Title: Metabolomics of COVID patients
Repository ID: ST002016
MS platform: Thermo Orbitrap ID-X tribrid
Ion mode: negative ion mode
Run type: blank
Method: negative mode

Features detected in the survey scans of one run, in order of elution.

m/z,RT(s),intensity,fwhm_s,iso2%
339.8770,428,1.8e4,381,-
114.9317,429,2.2e5,70,-
178.9738,429,1.4e4,221,-
96.9581,431,1.1e5,27,-
221.9421,431,6.4e5,3,-
130.9415,431,6.0e5,4,-
184.9118,431,7.8e4,21,-
97.9293,432,9.6e4,18,-
207.9266,432,3.4e5,3,-
207.9266,436,3.2e5,7,-
89.0226,437,7.2e5,3,-
130.9415,438,6.1e5,4,-
370.0005,438,3.5e4,14,-
114.9317,439,2.0e5,2,-
207.9266,442,3.4e5,4,-
112.9844,443,2.8e4,1,-
112.9851,443,2.2e4,3,-
205.9312,444,1.8e4,14,-
130.9414,446,6.6e5,4,-
207.9266,446,3.1e5,2,-
370.0001,447,2.7e4,4,-
173.0780,447,2.0e4,16,-
101.9316,447,2.8e5,16,-
97.9293,447,9.4e4,2,-
114.9492,447,2.6e4,24,-
98.9371,448,1.1e5,85,-
130.9414,449,6.8e5,5,-
148.9492,450,2.1e4,51,-
205.9312,450,1.8e4,51,-
375.8351,451,1.4e4,95,-
68.9943,452,6.1e4,64,-
207.9266,454,3.2e5,5,-
130.9414,455,6.9e5,5,-
97.9293,455,1.0e5,19,-
370.0004,457,3.6e4,10,-
89.0226,457,7.9e5,7,-
96.9581,457,9.0e4,4,-
207.9266,458,2.9e5,3,-
114.9491,458,2.3e4,6,-
338.8667,460,3.5e4,311,-
370.0004,461,3.2e4,5,-
114.9317,461,2.1e5,15,-
118.9243,461,1.3e5,135,-
99.9251,463,4.8e4,4,-
128.9645,464,1.4e4,237,-
235.9237,464,1.4e4,5,-
96.9581,465,9.3e4,16,-
89.0225,465,7.6e5,6,-
114.9491,465,2.7e4,5,-
152.9751,468,3.2e4,419,-
130.9415,469,7.1e5,2,-
112.9850,470,2.8e4,3,-
370.0004,470,2.9e4,11,-
140.9830,471,1.5e4,358,-
89.0226,472,7.8e5,5,-
230.9507,472,2.9e4,434,-
207.9266,473,3.0e5,13,-
370.0004,473,2.8e4,7,-
114.9492,475,2.3e4,18,-
89.0225,475,7.6e5,6,-
130.9413,475,7.4e5,2,-
146.9186,475,1.8e4,86,-
112.9851,477,2.9e4,3,-
130.9439,477,1.4e4,5,-
148.9492,479,1.7e4,4,-
369.9999,480,2.8e4,5,-
130.9415,481,7.1e5,2,-
130.9414,483,7.7e5,12,-
96.9581,483,9.0e4,13,-
148.9491,483,1.8e4,7,-
370.0004,483,3.0e4,6,-
89.0237,484,1.8e4,5,-
89.0225,486,7.3e5,9,-
207.9266,486,2.7e5,8,-
116.9238,486,3.2e4,8,-
114.9317,486,2.1e5,6,-
197.9244,487,2.2e4,244,-
207.9266,489,2.6e5,4,-
222.9422,489,1.5e4,194,-
117.9262,490,4.9e5,4,-
89.0226,490,6.6e5,2,-
369.9997,490,2.7e4,4,-
101.9316,491,2.9e5,13,-
89.0226,491,7.1e5,2,-
68.9943,491,7.9e4,41,-
207.9266,493,2.5e5,5,-
370.0002,495,2.4e4,5,-
218.8488,495,1.7e4,314,-
89.0225,495,7.6e5,6,-
207.9266,497,2.7e5,9,-
370.0001,497,3.1e4,7,-
148.9492,497,2.0e4,11,-
114.9492,497,2.0e4,26,-
116.9239,498,2.8e4,6,-
89.0225,499,6.7e5,4,-
117.9262,500,5.0e5,3,-
118.9243,500,1.3e5,52,-
101.9390,501,2.3e4,3,-
213.9103,502,1.6e4,221,-
116.9238,503,3.1e4,8,-
